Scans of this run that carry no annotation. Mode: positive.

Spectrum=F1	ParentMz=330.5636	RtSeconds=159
m/z (Th) | Relative intensity
162.059 | 100.0
282.032 | 30.1
264.021 | 23.3
246.011 | 13.4
202.021 | 12.3
220.032 | 11.0
238.042 | 10.2
163.063 | 9.3
256.053 | 7.0
210.048 | 6.4
192.037 | 5.5
144.048 | 5.0
190.055 | 4.9
174.027 | 4.4

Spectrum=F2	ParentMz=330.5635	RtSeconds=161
m/z (Th) | Relative intensity
162.059 | 100.0
282.031 | 30.0
264.021 | 24.2
246.011 | 12.8
202.021 | 12.7
220.031 | 11.1
238.042 | 10.9
163.062 | 9.6
256.052 | 7.2
210.047 | 6.5
192.037 | 6.4
190.053 | 5.5
144.049 | 5.4
236.028 | 4.3

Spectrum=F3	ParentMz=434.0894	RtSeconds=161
m/z (Th) | Relative intensity
230.046 | 100.0
162.059 | 57.8
282.032 | 25.3
264.021 | 17.5
208.064 | 12.0
190.054 | 10.8
246.011 | 9.6
163.062 | 7.1
231.049 | 4.9
283.036 | 3.4
202.021 | 2.5
300.042 | 2.5
265.024 | 2.2

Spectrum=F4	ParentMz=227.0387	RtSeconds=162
m/z (Th) | Relative intensity
162.059 | 100.0
144.049 | 25.3
220.032 | 17.6
192.038 | 16.9
210.048 | 16.7
202.021 | 14.8
134.065 | 14.3
116.054 | 13.6
174.027 | 11.1
218.017 | 8.6
163.062 | 8.1
208.033 | 6.5
200.006 | 6.3
133.081 | 6.1

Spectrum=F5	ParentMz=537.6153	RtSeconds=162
m/z (Th) | Relative intensity
162.059 | 100.0
453.062 | 75.0
208.064 | 48.1
282.031 | 39.3
190.053 | 32.0
264.022 | 26.7
454.067 | 19.6
246.011 | 16.5
471.072 | 14.3
163.062 | 12.0
209.067 | 5.7
283.035 | 5.4
236.042 | 4.5
191.057 | 4.5

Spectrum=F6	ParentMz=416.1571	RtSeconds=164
m/z (Th) | Relative intensity
162.059 | 100.0
208.064 | 34.5
190.054 | 25.0
127.044 | 19.2
110.066 | 18.4
163.062 | 8.8
103.045 | 7.0
145.053 | 6.0
200.075 | 5.4
152.075 | 5.0
85.034 | 4.7
134.065 | 4.4
209.066 | 4.1
99.049 | 3.7

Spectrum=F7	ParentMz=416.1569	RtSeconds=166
m/z (Th) | Relative intensity
162.060 | 100.0
208.065 | 34.3
190.054 | 22.1
127.044 | 14.2
110.066 | 13.9
163.063 | 13.3
229.158 | 7.6
70.072 | 7.6
209.066 | 6.9
86.101 | 6.8
200.074 | 6.6
414.223 | 6.3
120.087 | 6.2
103.044 | 5.6

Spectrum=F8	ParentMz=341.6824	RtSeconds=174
m/z (Th) | Relative intensity
110.076 | 100.0
86.102 | 30.4
162.059 | 18.8
324.132 | 15.0
306.123 | 14.6
178.055 | 13.3
267.111 | 10.7
221.109 | 10.2
111.078 | 8.5
249.103 | 8.3
253.094 | 8.1
207.091 | 7.7
252.112 | 7.6
288.115 | 7.5

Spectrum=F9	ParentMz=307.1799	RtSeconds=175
m/z (Th) | Relative intensity
70.072 | 100.0
112.092 | 78.1
137.064 | 37.7
110.077 | 27.2
175.124 | 23.5
86.102 | 22.8
203.037 | 19.8
307.180 | 19.2
170.101 | 16.6
221.046 | 12.0
264.211 | 11.7
84.087 | 11.5
128.076 | 11.5
183.118 | 10.9

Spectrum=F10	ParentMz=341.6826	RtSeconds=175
m/z (Th) | Relative intensity
110.076 | 100.0
86.102 | 19.4
141.108 | 18.2
324.132 | 16.8
186.127 | 15.8
306.123 | 11.6
136.079 | 11.5
162.061 | 10.7
252.112 | 9.0
253.097 | 9.0
137.066 | 8.9
127.092 | 8.8
249.104 | 7.9
221.106 | 7.2

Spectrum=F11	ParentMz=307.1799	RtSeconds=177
m/z (Th) | Relative intensity
70.072 | 100.0
112.092 | 85.7
137.064 | 42.5
86.102 | 24.5
175.124 | 20.8
307.180 | 20.5
110.076 | 12.5
128.075 | 11.6
203.038 | 10.9
120.086 | 9.8
170.101 | 9.1
116.076 | 8.9
72.087 | 8.7
158.097 | 8.6

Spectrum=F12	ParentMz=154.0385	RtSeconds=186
m/z (Th) | Relative intensity
129.062 | 100.0
128.054 | 76.0
132.048 | 48.7
146.065 | 47.6
130.069 | 33.0
102.051 | 12.7
117.062 | 8.8
104.055 | 8.5
105.049 | 8.4
133.055 | 8.3
56.977 | 5.2
144.047 | 5.1

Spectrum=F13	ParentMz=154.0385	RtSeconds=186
m/z (Th) | Relative intensity
129.062 | 100.0
128.054 | 62.5
146.066 | 35.4
132.048 | 24.9
130.068 | 21.0
104.053 | 11.8
147.068 | 8.0
102.053 | 7.5
133.056 | 6.8
144.051 | 6.3
145.055 | 4.7
103.057 | 4.3
117.059 | 4.0

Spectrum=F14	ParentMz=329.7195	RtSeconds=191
m/z (Th) | Relative intensity
86.102 | 100.0
182.053 | 41.8
185.169 | 38.9
143.122 | 38.2
208.032 | 37.5
72.087 | 27.3
175.123 | 26.1
136.081 | 20.6
120.086 | 17.7
110.076 | 16.8
158.099 | 14.6
231.174 | 14.0
268.132 | 14.0
84.086 | 13.8

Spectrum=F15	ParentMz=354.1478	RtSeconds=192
m/z (Th) | Relative intensity
152.075 | 100.0
150.060 | 91.3
130.070 | 55.3
136.080 | 52.5
163.091 | 51.1
225.091 | 37.1
120.085 | 31.8
110.075 | 31.2
134.064 | 29.2
281.132 | 28.5
249.104 | 27.7
159.117 | 26.9
275.121 | 24.1
293.133 | 21.8

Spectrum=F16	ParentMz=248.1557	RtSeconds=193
m/z (Th) | Relative intensity
225.095 | 100.0
155.122 | 57.3
112.117 | 19.4
210.071 | 15.2
107.054 | 14.3
226.097 | 13.0
84.086 | 12.7
113.076 | 11.3
131.054 | 10.9
120.062 | 9.8
91.060 | 8.1
182.076 | 7.1
119.054 | 6.8
179.089 | 5.8

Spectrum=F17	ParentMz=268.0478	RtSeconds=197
m/z (Th) | Relative intensity
138.042 | 100.0
148.044 | 77.4
107.054 | 68.6
146.064 | 54.8
124.012 | 50.5
142.023 | 46.7
94.071 | 41.2
209.042 | 36.5
160.032 | 36.2
130.071 | 31.0
133.077 | 29.8
150.073 | 29.7
155.121 | 29.7
97.998 | 27.8

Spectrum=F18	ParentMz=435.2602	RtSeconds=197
m/z (Th) | Relative intensity
86.102 | 100.0
227.106 | 93.1
120.086 | 74.4
199.111 | 57.5
185.170 | 50.3
147.118 | 45.1
136.081 | 44.4
204.140 | 42.2
159.096 | 41.7
177.061 | 39.7
173.132 | 38.9
110.075 | 37.5
72.087 | 35.7
318.181 | 35.0

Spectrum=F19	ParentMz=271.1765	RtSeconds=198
m/z (Th) | Relative intensity
107.055 | 100.0
155.123 | 49.2
150.072 | 48.5
191.074 | 45.9
112.117 | 39.3
163.079 | 22.0
165.095 | 21.0
135.049 | 17.9
84.087 | 16.6
206.121 | 12.5
113.076 | 10.7
148.055 | 8.3
151.078 | 8.2
129.143 | 6.6

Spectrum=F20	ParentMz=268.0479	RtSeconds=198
m/z (Th) | Relative intensity
107.054 | 100.0
155.122 | 44.5
112.117 | 38.7
191.074 | 32.4
150.073 | 31.0
135.048 | 25.9
84.087 | 17.1
163.080 | 16.6
165.095 | 14.7
138.042 | 13.3
94.069 | 10.9
120.084 | 10.3
113.077 | 9.7
148.044 | 9.6

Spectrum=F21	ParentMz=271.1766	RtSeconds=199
m/z (Th) | Relative intensity
107.054 | 100.0
155.122 | 53.3
150.072 | 44.5
191.074 | 39.1
112.117 | 38.0
163.080 | 19.0
165.095 | 18.3
135.048 | 18.3
84.087 | 15.7
151.077 | 9.7
113.076 | 9.6
206.121 | 8.8
129.144 | 8.1
108.058 | 7.6

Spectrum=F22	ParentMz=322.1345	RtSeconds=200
m/z (Th) | Relative intensity
212.115 | 100.0
137.101 | 95.9
258.119 | 82.6
230.124 | 70.4
132.016 | 61.0
259.103 | 55.2
240.108 | 54.5
119.090 | 44.6
109.106 | 42.6
218.158 | 39.7
150.134 | 38.0
114.006 | 36.0
155.111 | 34.6
195.088 | 31.2

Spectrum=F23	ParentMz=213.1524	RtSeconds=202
m/z (Th) | Relative intensity
135.121 | 100.0
93.075 | 23.4
107.091 | 21.9
133.106 | 18.0
79.061 | 13.1
91.059 | 9.0
136.125 | 8.0
105.049 | 7.7
84.965 | 7.6
105.076 | 7.3
131.090 | 5.4
81.076 | 5.0
83.056 | 4.8
109.071 | 4.7

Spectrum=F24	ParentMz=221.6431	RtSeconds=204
m/z (Th) | Relative intensity
107.054 | 100.0
162.060 | 31.3
206.121 | 19.3
144.049 | 6.8
108.058 | 5.1
105.050 | 4.7
134.065 | 4.6
72.087 | 4.5
121.070 | 4.0
163.062 | 3.0
116.055 | 2.7
100.082 | 2.4
149.064 | 2.2

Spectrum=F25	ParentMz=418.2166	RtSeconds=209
m/z (Th) | Relative intensity
159.096 | 100.0
170.064 | 46.6
130.070 | 40.6
132.085 | 36.2
177.106 | 17.8
221.097 | 16.5
289.143 | 16.2
160.099 | 14.2
86.102 | 13.4
195.079 | 12.9
132.105 | 10.3
187.148 | 8.4
179.085 | 8.2
142.069 | 8.0

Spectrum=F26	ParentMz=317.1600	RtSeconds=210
m/z (Th) | Relative intensity
245.140 | 100.0
317.159 | 89.8
120.087 | 17.0
86.102 | 14.2
246.142 | 10.6
110.076 | 8.0
121.089 | 6.5
157.139 | 5.1
199.146 | 5.1
179.073 | 4.7
116.076 | 4.4
188.074 | 4.3
130.052 | 4.2
121.069 | 4.1

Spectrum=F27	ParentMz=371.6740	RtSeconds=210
m/z (Th) | Relative intensity
217.138 | 100.0
110.076 | 98.6
153.071 | 61.2
120.086 | 56.8
245.132 | 48.4
86.102 | 40.4
70.072 | 33.3
111.060 | 20.7
215.144 | 18.9
121.048 | 18.2
142.037 | 15.8
181.062 | 15.2
83.065 | 14.6
197.136 | 14.1

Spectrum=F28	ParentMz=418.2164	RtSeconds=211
m/z (Th) | Relative intensity
159.096 | 100.0
170.065 | 58.5
130.070 | 43.3
132.085 | 41.8
86.103 | 30.8
289.142 | 20.2
132.107 | 18.5
221.097 | 17.6
177.106 | 16.9
120.086 | 16.0
157.138 | 14.3
160.099 | 13.9
195.082 | 13.9
187.148 | 12.4

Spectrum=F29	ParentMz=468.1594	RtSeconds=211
m/z (Th) | Relative intensity
468.159 | 100.0
206.122 | 20.2
236.132 | 15.9
455.255 | 6.3
137.064 | 5.2
277.195 | 3.8
205.138 | 3.6
307.204 | 3.2
306.222 | 2.8
250.146 | 2.7
235.147 | 2.6
324.232 | 2.3
294.221 | 2.1
107.054 | 2.1

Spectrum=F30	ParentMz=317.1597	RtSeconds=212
m/z (Th) | Relative intensity
245.139 | 100.0
317.159 | 99.3
120.085 | 67.5
130.055 | 34.6
158.122 | 26.0
110.077 | 25.8
86.100 | 24.1
159.095 | 22.8
70.072 | 16.4
187.147 | 13.9
199.147 | 13.8
271.108 | 12.4
144.086 | 12.2
84.050 | 11.7

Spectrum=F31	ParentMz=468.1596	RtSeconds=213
m/z (Th) | Relative intensity
468.159 | 100.0
206.121 | 63.3
455.256 | 26.8
236.132 | 25.2
250.147 | 10.2
137.064 | 9.5
324.231 | 7.0
307.205 | 6.9
277.193 | 4.7
107.055 | 4.6
147.048 | 4.6
235.146 | 3.6
120.085 | 3.6
72.087 | 3.6

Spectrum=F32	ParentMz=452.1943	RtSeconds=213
m/z (Th) | Relative intensity
452.194 | 100.0
299.186 | 61.3
159.118 | 47.4
239.179 | 46.2
120.086 | 23.3
187.111 | 21.0
273.170 | 17.6
159.095 | 15.9
300.189 | 15.6
260.059 | 15.0
220.138 | 14.7
126.097 | 13.8
188.038 | 13.4
86.102 | 11.7

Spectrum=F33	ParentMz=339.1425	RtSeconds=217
m/z (Th) | Relative intensity
120.086 | 100.0
86.102 | 46.8
116.075 | 44.0
245.110 | 41.2
172.033 | 31.9
110.078 | 31.6
254.116 | 30.9
228.106 | 29.9
70.072 | 27.6
143.122 | 27.6
244.100 | 24.6
154.023 | 22.8
257.107 | 21.7
222.108 | 21.4

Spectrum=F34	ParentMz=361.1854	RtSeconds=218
m/z (Th) | Relative intensity
289.166 | 100.0
361.186 | 72.5
290.171 | 7.8
120.086 | 3.4
196.063 | 2.5
137.063 | 2.4

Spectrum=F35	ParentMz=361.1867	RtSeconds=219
m/z (Th) | Relative intensity
289.166 | 100.0
361.186 | 73.9
290.169 | 13.9
86.101 | 5.8
120.086 | 4.2
110.076 | 3.6
196.064 | 2.5
130.071 | 2.4
119.091 | 2.2
145.106 | 2.1
231.124 | 2.0
147.118 | 2.0

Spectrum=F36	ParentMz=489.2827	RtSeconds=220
m/z (Th) | Relative intensity
199.148 | 100.0
145.066 | 84.7
120.086 | 69.9
86.102 | 41.8
116.076 | 32.7
227.142 | 27.3
263.142 | 20.5
233.169 | 18.7
171.155 | 16.6
200.151 | 14.1
327.133 | 12.3
98.102 | 11.8
147.118 | 11.5
136.081 | 10.6

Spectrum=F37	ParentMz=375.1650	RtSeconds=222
m/z (Th) | Relative intensity
303.146 | 100.0
375.165 | 73.0
120.086 | 65.1
263.144 | 63.1
86.102 | 30.4
70.071 | 26.7
166.091 | 15.9
304.151 | 14.7
217.140 | 14.5
264.146 | 13.1
229.158 | 11.9
188.074 | 11.7
116.076 | 11.4
110.075 | 10.3

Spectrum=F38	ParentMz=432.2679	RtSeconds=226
m/z (Th) | Relative intensity
136.080 | 100.0
228.067 | 56.2
86.103 | 55.4
273.126 | 50.0
279.101 | 38.3
187.113 | 34.1
147.118 | 25.9
159.096 | 25.1
215.106 | 23.7
378.169 | 19.8
251.107 | 17.5
120.086 | 16.0
328.188 | 14.9
260.200 | 13.4

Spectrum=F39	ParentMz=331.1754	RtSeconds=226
m/z (Th) | Relative intensity
259.155 | 100.0
331.176 | 88.6
260.159 | 9.0
201.112 | 2.9

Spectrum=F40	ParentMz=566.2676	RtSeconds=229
m/z (Th) | Relative intensity
159.096 | 100.0
130.070 | 73.2
235.123 | 49.8
233.153 | 29.5
110.076 | 24.0
132.106 | 23.7
331.155 | 23.3
563.284 | 22.2
234.137 | 20.9
484.302 | 20.8
136.080 | 15.1
86.101 | 14.8
212.107 | 14.6
162.080 | 14.4

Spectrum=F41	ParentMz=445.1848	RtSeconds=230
m/z (Th) | Relative intensity
445.185 | 100.0
377.216 | 29.8
86.102 | 16.1
206.122 | 11.9
120.086 | 10.2
185.169 | 10.1
159.097 | 9.5
136.080 | 9.4
173.133 | 7.6
299.142 | 6.3
317.152 | 6.1
171.155 | 5.2
180.106 | 5.2
297.184 | 4.7

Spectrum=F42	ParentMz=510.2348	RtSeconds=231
m/z (Th) | Relative intensity
510.235 | 100.0
357.228 | 43.5
331.211 | 19.8
273.170 | 18.7
260.060 | 17.2
376.140 | 15.1
215.129 | 15.0
188.039 | 12.2
434.182 | 11.6
120.086 | 10.7
358.231 | 10.0
286.074 | 8.5
157.992 | 8.3
231.069 | 7.4

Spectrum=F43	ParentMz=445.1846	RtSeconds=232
m/z (Th) | Relative intensity
445.184 | 100.0
377.218 | 75.9
206.122 | 39.9
86.103 | 28.2
173.133 | 25.4
120.086 | 23.7
159.096 | 19.9
136.079 | 19.6
185.170 | 17.4
295.206 | 17.0
130.126 | 13.2
180.105 | 13.0
278.177 | 12.8
107.055 | 11.7

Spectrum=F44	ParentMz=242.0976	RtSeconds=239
m/z (Th) | Relative intensity
137.064 | 100.0
179.006 | 38.6
197.017 | 32.9
160.996 | 31.9
122.041 | 16.6
211.078 | 10.7
215.027 | 8.4
229.087 | 7.3
187.081 | 6.6
150.072 | 6.2
94.046 | 5.6
242.098 | 5.1
138.069 | 4.8
169.069 | 4.7

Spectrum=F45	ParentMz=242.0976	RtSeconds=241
m/z (Th) | Relative intensity
137.065 | 100.0
179.006 | 38.9
160.994 | 29.5
197.017 | 27.5
122.042 | 18.0
215.026 | 12.9
211.078 | 11.8
229.090 | 9.6
97.996 | 8.6
94.046 | 8.5
138.067 | 8.1
228.034 | 7.2
107.052 | 6.3
193.021 | 5.9

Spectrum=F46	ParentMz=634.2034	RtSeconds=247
m/z (Th) | Relative intensity
536.236 | 100.0
537.240 | 29.7
534.221 | 12.6
538.237 | 8.2
554.248 | 4.9
535.224 | 3.8
518.226 | 3.4
522.248 | 2.4
552.233 | 2.0

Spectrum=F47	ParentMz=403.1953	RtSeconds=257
m/z (Th) | Relative intensity
331.175 | 100.0
403.196 | 84.3
332.178 | 11.0
273.171 | 10.9
345.191 | 8.1
333.181 | 3.4
273.138 | 3.4
274.171 | 2.7
120.085 | 2.5

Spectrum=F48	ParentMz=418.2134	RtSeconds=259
m/z (Th) | Relative intensity
294.139 | 100.0
295.143 | 37.5
319.228 | 32.0
235.128 | 8.7
301.219 | 8.4
320.232 | 8.1
337.200 | 7.9
335.219 | 7.1
120.087 | 6.5
159.122 | 6.3
95.091 | 5.8
296.147 | 5.8
233.098 | 5.4
130.070 | 5.1

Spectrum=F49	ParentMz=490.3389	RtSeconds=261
m/z (Th) | Relative intensity
490.339 | 100.0
86.103 | 28.1
120.086 | 21.3
293.215 | 21.2
185.169 | 21.1
233.167 | 12.2
275.202 | 10.5
367.181 | 10.4
85.033 | 9.8
116.075 | 9.8
213.164 | 9.8
349.175 | 8.5
145.105 | 8.2
279.172 | 8.2

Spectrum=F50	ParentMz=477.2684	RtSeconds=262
m/z (Th) | Relative intensity
477.269 | 100.0
405.248 | 78.8
406.252 | 16.5
351.186 | 11.5
369.198 | 7.5
333.176 | 4.1
352.190 | 3.8
433.161 | 3.2
451.169 | 3.0
407.251 | 2.6
126.027 | 2.5
229.077 | 2.5
247.088 | 2.2
475.268 | 2.2

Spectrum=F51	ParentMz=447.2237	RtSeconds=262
m/z (Th) | Relative intensity
447.222 | 100.0
375.201 | 91.7
376.205 | 21.6
369.067 | 16.9
110.076 | 12.1
387.078 | 10.6
324.149 | 10.0
445.254 | 8.6
250.148 | 8.0
120.087 | 7.5
389.219 | 7.5
267.175 | 7.2
161.137 | 6.8
137.064 | 6.3

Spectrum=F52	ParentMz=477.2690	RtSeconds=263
m/z (Th) | Relative intensity
477.269 | 100.0
405.249 | 71.6
406.252 | 15.9
351.190 | 5.7
85.034 | 5.0
279.234 | 3.9
369.197 | 3.7
126.027 | 2.5
109.105 | 2.3
352.188 | 2.2
144.107 | 2.2
407.258 | 2.1
333.175 | 1.8
95.092 | 1.8

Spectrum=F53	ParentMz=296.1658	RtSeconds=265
m/z (Th) | Relative intensity
124.080 | 100.0
285.164 | 73.3
211.126 | 53.0
164.075 | 51.5
136.080 | 47.0
110.065 | 44.1
125.087 | 37.6
212.131 | 27.1
225.142 | 26.7
283.150 | 23.3
105.077 | 20.6
286.168 | 18.8
159.123 | 18.6
270.140 | 17.4

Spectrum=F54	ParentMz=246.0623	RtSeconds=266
m/z (Th) | Relative intensity
228.051 | 100.0
212.077 | 18.3
182.065 | 17.5
229.053 | 14.3
166.068 | 6.5
167.076 | 5.4
204.055 | 5.0
105.076 | 4.8
194.060 | 4.5
199.066 | 4.2
200.054 | 4.2
154.073 | 4.1
160.081 | 4.0
201.045 | 3.8

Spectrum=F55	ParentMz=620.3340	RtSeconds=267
m/z (Th) | Relative intensity
206.122 | 100.0
277.195 | 75.6
454.272 | 69.6
472.283 | 63.8
520.270 | 37.5
373.178 | 35.6
502.261 | 32.6
484.251 | 30.8
620.335 | 30.1
148.008 | 27.3
207.121 | 26.9
455.272 | 25.8
473.284 | 21.7
395.258 | 21.2

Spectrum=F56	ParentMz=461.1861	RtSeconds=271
m/z (Th) | Relative intensity
461.186 | 100.0
130.055 | 44.6
304.194 | 29.0
148.065 | 24.5
84.050 | 16.8
459.245 | 14.8
137.066 | 14.7
364.144 | 13.2
459.281 | 12.1
373.151 | 10.8
323.100 | 10.7
372.154 | 10.5
159.122 | 9.2
286.183 | 8.6

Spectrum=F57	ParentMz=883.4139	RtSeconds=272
m/z (Th) | Relative intensity
617.251 | 100.0
323.095 | 69.1
439.189 | 50.9
618.254 | 40.3
589.256 | 20.1
422.163 | 15.7
315.137 | 14.9
440.194 | 13.8
324.097 | 13.6
493.199 | 10.9
883.414 | 8.8
250.148 | 8.7
615.235 | 8.6
619.258 | 8.4

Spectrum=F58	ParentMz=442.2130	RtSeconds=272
m/z (Th) | Relative intensity
137.064 | 100.0
177.059 | 65.4
375.235 | 43.6
323.095 | 42.1
250.146 | 34.8
145.033 | 21.4
353.248 | 18.6
439.192 | 18.5
422.161 | 17.1
131.075 | 12.7
291.068 | 12.6
145.103 | 12.5
206.121 | 12.1
251.151 | 11.8

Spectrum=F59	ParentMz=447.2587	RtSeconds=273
m/z (Th) | Relative intensity
447.259 | 100.0
375.238 | 96.1
376.242 | 20.7
110.076 | 4.9
351.188 | 4.6
377.241 | 3.7
445.261 | 3.4
253.197 | 3.2
137.064 | 2.9
124.081 | 2.9
140.113 | 2.8
134.033 | 2.7
136.067 | 2.6
159.120 | 2.6

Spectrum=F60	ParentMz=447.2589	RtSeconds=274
m/z (Th) | Relative intensity
375.238 | 100.0
447.259 | 94.0
376.240 | 24.7
351.187 | 3.8
377.243 | 3.5
369.198 | 3.4
110.077 | 3.1
445.258 | 3.1
124.080 | 2.9
140.113 | 2.8
156.080 | 2.0

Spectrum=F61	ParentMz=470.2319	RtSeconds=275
m/z (Th) | Relative intensity
345.147 | 100.0
468.309 | 18.4
351.189 | 16.7
346.151 | 13.9
347.162 | 11.7
110.078 | 9.6
156.083 | 8.4
180.105 | 6.5
467.288 | 6.2
333.181 | 6.1
287.136 | 5.9
369.196 | 5.6
161.137 | 5.6
349.173 | 5.6

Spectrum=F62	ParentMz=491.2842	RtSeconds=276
m/z (Th) | Relative intensity
491.285 | 100.0
419.263 | 75.9
420.266 | 15.5
369.198 | 11.0
351.186 | 9.9
233.167 | 7.0
120.086 | 4.9
489.318 | 4.2
149.101 | 4.2
333.176 | 3.9
261.164 | 3.6
209.135 | 3.0
86.101 | 2.7
387.207 | 2.6

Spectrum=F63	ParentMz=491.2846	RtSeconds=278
m/z (Th) | Relative intensity
491.285 | 100.0
419.264 | 77.7
420.268 | 20.8
351.188 | 5.9
233.170 | 4.3
421.269 | 3.5
369.196 | 3.2
120.086 | 2.9
489.320 | 2.4
333.177 | 2.4
261.164 | 2.3
149.101 | 2.1
86.102 | 1.7
159.121 | 1.7

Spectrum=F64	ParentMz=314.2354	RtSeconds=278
m/z (Th) | Relative intensity
85.034 | 100.0
314.235 | 31.5
256.083 | 27.4
109.107 | 19.4
153.131 | 18.6
242.031 | 18.3
144.107 | 17.5
214.036 | 15.3
135.120 | 15.1
255.164 | 14.3
186.043 | 11.2
159.030 | 10.7
260.039 | 9.9
107.090 | 9.1

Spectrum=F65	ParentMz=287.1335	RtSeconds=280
m/z (Th) | Relative intensity
181.983 | 100.0
163.974 | 89.1
199.994 | 74.2
85.034 | 69.1
162.117 | 63.2
203.106 | 17.6
144.107 | 16.4
105.074 | 14.9
147.121 | 14.3
91.058 | 12.3
133.107 | 11.6
107.091 | 11.4
93.075 | 11.2
161.136 | 10.9

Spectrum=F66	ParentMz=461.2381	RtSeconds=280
m/z (Th) | Relative intensity
461.239 | 100.0
389.218 | 99.2
132.106 | 71.5
130.055 | 32.9
308.227 | 32.1
86.102 | 25.8
177.131 | 24.6
390.220 | 21.9
326.233 | 20.8
148.064 | 20.1
149.137 | 19.0
135.121 | 18.8
262.221 | 14.2
133.107 | 13.9

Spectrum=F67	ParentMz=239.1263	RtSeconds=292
m/z (Th) | Relative intensity
154.080 | 100.0
174.096 | 85.8
134.064 | 43.8
115.011 | 39.0
203.115 | 34.1
133.022 | 32.6
191.063 | 31.2
105.044 | 30.7
125.060 | 30.1
173.052 | 28.9
112.996 | 19.2
145.073 | 18.8
209.072 | 16.8
151.032 | 16.4

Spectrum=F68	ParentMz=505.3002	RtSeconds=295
m/z (Th) | Relative intensity
505.300 | 100.0
433.280 | 63.1
434.283 | 14.8
355.267 | 3.3
503.312 | 2.7
435.281 | 2.1
159.121 | 1.8
485.294 | 1.5
147.121 | 1.4

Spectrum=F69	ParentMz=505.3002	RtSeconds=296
m/z (Th) | Relative intensity
505.300 | 100.0
433.279 | 51.4
434.281 | 10.7
447.294 | 4.4
503.298 | 3.7
355.265 | 2.8
502.326 | 1.7
448.301 | 1.5
275.206 | 1.4
435.288 | 1.4
109.106 | 1.3
159.122 | 1.3
247.172 | 1.3
145.105 | 1.3

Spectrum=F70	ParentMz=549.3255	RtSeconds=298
m/z (Th) | Relative intensity
549.326 | 100.0
477.305 | 32.0
547.360 | 15.9
478.309 | 9.3
455.318 | 3.1
430.307 | 2.9
381.316 | 2.0
546.348 | 2.0
546.315 | 1.8
491.323 | 1.6
399.325 | 1.5
177.059 | 1.4
453.296 | 1.2
355.265 | 1.1

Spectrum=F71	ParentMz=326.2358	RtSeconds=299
m/z (Th) | Relative intensity
324.235 | 100.0
86.103 | 36.0
133.106 | 31.7
132.106 | 22.4
135.121 | 19.5
149.137 | 18.8
159.122 | 16.1
93.075 | 14.4
177.132 | 11.8
107.090 | 11.5
151.116 | 11.2
131.091 | 8.2
225.134 | 7.9
83.055 | 7.5

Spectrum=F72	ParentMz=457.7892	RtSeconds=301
m/z (Th) | Relative intensity
389.253 | 100.0
149.100 | 17.9
355.266 | 14.3
390.257 | 9.4
159.122 | 8.1
387.238 | 7.0
431.268 | 6.8
95.091 | 5.9
455.265 | 5.3
147.122 | 5.2
447.245 | 4.9
432.275 | 4.8
85.033 | 4.6
351.189 | 4.3

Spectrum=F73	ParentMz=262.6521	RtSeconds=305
m/z (Th) | Relative intensity
223.120 | 100.0
214.115 | 58.1
232.127 | 52.8
205.111 | 40.2
241.131 | 20.1
182.101 | 20.0
164.088 | 19.0
191.106 | 18.1
145.105 | 17.2
157.107 | 16.8
173.096 | 16.7
217.078 | 16.7
131.092 | 16.5
159.122 | 15.5

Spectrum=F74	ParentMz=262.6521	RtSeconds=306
m/z (Th) | Relative intensity
223.121 | 100.0
232.127 | 68.6
214.116 | 64.8
205.111 | 32.0
173.096 | 21.5
241.128 | 19.8
191.106 | 19.5
182.101 | 19.4
217.079 | 19.2
159.120 | 18.4
164.088 | 17.3
105.074 | 16.3
157.106 | 15.5
133.106 | 15.5

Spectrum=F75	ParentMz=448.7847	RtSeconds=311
m/z (Th) | Relative intensity
447.244 | 100.0
429.234 | 43.2
355.266 | 30.2
159.122 | 14.0
411.222 | 11.9
430.238 | 11.4
356.269 | 9.5
446.273 | 9.3
124.081 | 7.3
140.112 | 6.5
147.121 | 6.4
133.106 | 6.1
161.137 | 6.0
337.256 | 5.7

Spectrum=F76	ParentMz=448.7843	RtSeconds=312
m/z (Th) | Relative intensity
447.244 | 100.0
429.234 | 52.7
355.266 | 29.4
411.224 | 19.8
430.237 | 14.6
159.120 | 13.5
356.268 | 13.3
124.080 | 13.0
140.112 | 12.7
147.121 | 10.4
446.273 | 9.5
445.228 | 9.3
161.136 | 9.0
373.279 | 8.9

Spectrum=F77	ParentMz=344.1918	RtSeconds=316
m/z (Th) | Relative intensity
239.149 | 100.0
222.190 | 31.6
187.041 | 25.7
240.154 | 12.7
155.148 | 11.2
139.028 | 10.9
240.200 | 8.9
223.175 | 8.7
109.106 | 7.6
95.091 | 6.7
91.060 | 6.3
280.178 | 5.9
284.176 | 5.9
105.075 | 5.5

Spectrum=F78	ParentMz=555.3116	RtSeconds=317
m/z (Th) | Relative intensity
555.312 | 100.0
130.055 | 19.2
189.168 | 17.7
333.209 | 11.9
85.034 | 11.1
144.106 | 10.6
119.090 | 8.2
122.032 | 7.1
164.042 | 6.7
133.106 | 5.6
105.076 | 4.9
130.091 | 4.5
243.150 | 4.1
394.299 | 3.7

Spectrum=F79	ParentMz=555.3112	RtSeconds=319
m/z (Th) | Relative intensity
555.313 | 100.0
130.054 | 18.3
189.168 | 15.6
333.209 | 13.7
85.034 | 12.4
144.106 | 11.5
553.299 | 7.3
119.090 | 7.1
133.106 | 6.3
122.032 | 6.2
164.041 | 5.9
130.091 | 4.3
147.122 | 4.0
426.271 | 3.6

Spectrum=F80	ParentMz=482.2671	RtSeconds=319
m/z (Th) | Relative intensity
335.193 | 100.0
353.203 | 42.5
317.183 | 41.6
176.111 | 28.8
289.194 | 22.4
336.195 | 19.3
188.147 | 11.9
158.101 | 9.3
245.168 | 9.1
318.185 | 8.0
354.204 | 7.3
86.102 | 6.1
169.137 | 6.1
290.198 | 4.2

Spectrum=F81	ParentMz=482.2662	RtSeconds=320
m/z (Th) | Relative intensity
335.193 | 100.0
353.203 | 45.6
317.182 | 36.2
336.195 | 16.4
176.110 | 15.7
289.194 | 12.1
354.207 | 9.2
241.159 | 7.1
318.185 | 6.9
188.147 | 6.8
158.101 | 6.1
169.138 | 4.7
86.102 | 4.0
147.120 | 3.6

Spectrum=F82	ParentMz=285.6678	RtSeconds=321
m/z (Th) | Relative intensity
223.121 | 100.0
214.116 | 65.6
224.129 | 55.7
215.124 | 52.8
232.127 | 41.3
205.111 | 30.8
206.118 | 25.0
145.106 | 17.4
195.107 | 17.3
95.091 | 15.8
180.085 | 15.7
107.090 | 15.5
159.122 | 15.2
121.106 | 14.1

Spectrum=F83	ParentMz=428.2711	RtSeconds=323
m/z (Th) | Relative intensity
355.266 | 100.0
373.276 | 27.1
356.270 | 25.7
411.224 | 23.8
247.173 | 11.2
147.121 | 11.1
161.137 | 9.6
159.122 | 8.4
213.167 | 7.9
412.227 | 7.4
245.158 | 7.2
374.281 | 6.9
145.106 | 6.7
85.034 | 6.7

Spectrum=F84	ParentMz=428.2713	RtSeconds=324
m/z (Th) | Relative intensity
355.266 | 100.0
356.270 | 27.6
411.224 | 18.8
373.276 | 11.8
393.214 | 7.5
213.168 | 6.8
159.122 | 6.7
245.158 | 6.5
147.122 | 6.5
85.034 | 5.9
247.173 | 5.5
199.152 | 5.4
412.227 | 5.3
145.106 | 5.1

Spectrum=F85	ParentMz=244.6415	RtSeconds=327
m/z (Th) | Relative intensity
224.129 | 100.0
206.118 | 68.8
107.091 | 59.4
170.083 | 59.3
97.972 | 59.1
105.075 | 57.2
91.060 | 45.2
215.125 | 38.8
197.111 | 37.9
145.106 | 37.2
81.076 | 36.0
161.078 | 35.9
119.090 | 31.9
169.075 | 31.4

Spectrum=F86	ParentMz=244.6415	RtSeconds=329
m/z (Th) | Relative intensity
224.129 | 100.0
206.119 | 49.4
105.075 | 42.2
170.083 | 40.0
97.972 | 38.8
107.090 | 35.4
215.125 | 32.5
145.105 | 32.0
197.110 | 28.7
203.063 | 27.9
196.099 | 26.9
119.092 | 26.6
203.106 | 26.4
175.032 | 23.1

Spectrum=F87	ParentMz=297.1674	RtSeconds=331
m/z (Th) | Relative intensity
123.049 | 100.0
203.115 | 49.0
174.096 | 44.2
154.079 | 25.6
191.063 | 10.8
137.065 | 10.2
232.136 | 10.2
145.074 | 9.6
153.071 | 9.3
133.056 | 9.0
124.052 | 8.8
249.108 | 8.7
107.091 | 7.5
163.078 | 7.1

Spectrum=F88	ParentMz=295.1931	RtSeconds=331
m/z (Th) | Relative intensity
123.049 | 100.0
203.115 | 40.6
224.129 | 39.7
174.095 | 37.0
215.124 | 16.2
154.079 | 15.6
232.137 | 14.4
170.082 | 12.0
145.074 | 10.3
134.064 | 10.1
163.078 | 10.1
107.091 | 10.0
206.119 | 9.8
233.132 | 9.5

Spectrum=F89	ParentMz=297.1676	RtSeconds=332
m/z (Th) | Relative intensity
123.049 | 100.0
174.095 | 56.8
154.080 | 55.3
203.116 | 46.5
131.078 | 32.2
166.091 | 26.0
145.072 | 17.8
180.105 | 17.0
153.072 | 16.6
191.066 | 15.3
231.094 | 15.2
125.059 | 14.8
232.137 | 12.9
160.062 | 12.6

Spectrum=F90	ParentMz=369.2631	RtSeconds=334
m/z (Th) | Relative intensity
369.263 | 100.0
367.248 | 89.2
355.267 | 54.3
159.122 | 21.4
107.092 | 20.6
157.104 | 19.3
119.090 | 16.9
254.206 | 16.3
145.106 | 15.3
185.135 | 14.8
135.122 | 14.4
147.122 | 14.2
133.107 | 13.5
227.184 | 12.5

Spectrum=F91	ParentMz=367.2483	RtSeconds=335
m/z (Th) | Relative intensity
367.247 | 100.0
334.315 | 12.1
332.299 | 7.5
365.229 | 7.3
161.138 | 7.2
159.122 | 6.9
348.291 | 6.9
133.104 | 6.2
145.108 | 5.1
131.090 | 5.0
147.119 | 4.6
351.338 | 4.6
330.280 | 4.3
165.099 | 4.0

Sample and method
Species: Mus musculus
Mass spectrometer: impact
Method: LC-MS C18 positive ESI, maXis Impact
Health: healthy
Treatment: uninfected control
Latitude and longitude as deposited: 32.84 N, 117.26 W
Time: day 21 post-infection
Material: feces
Extract: 50% methanol
Infection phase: post
Repository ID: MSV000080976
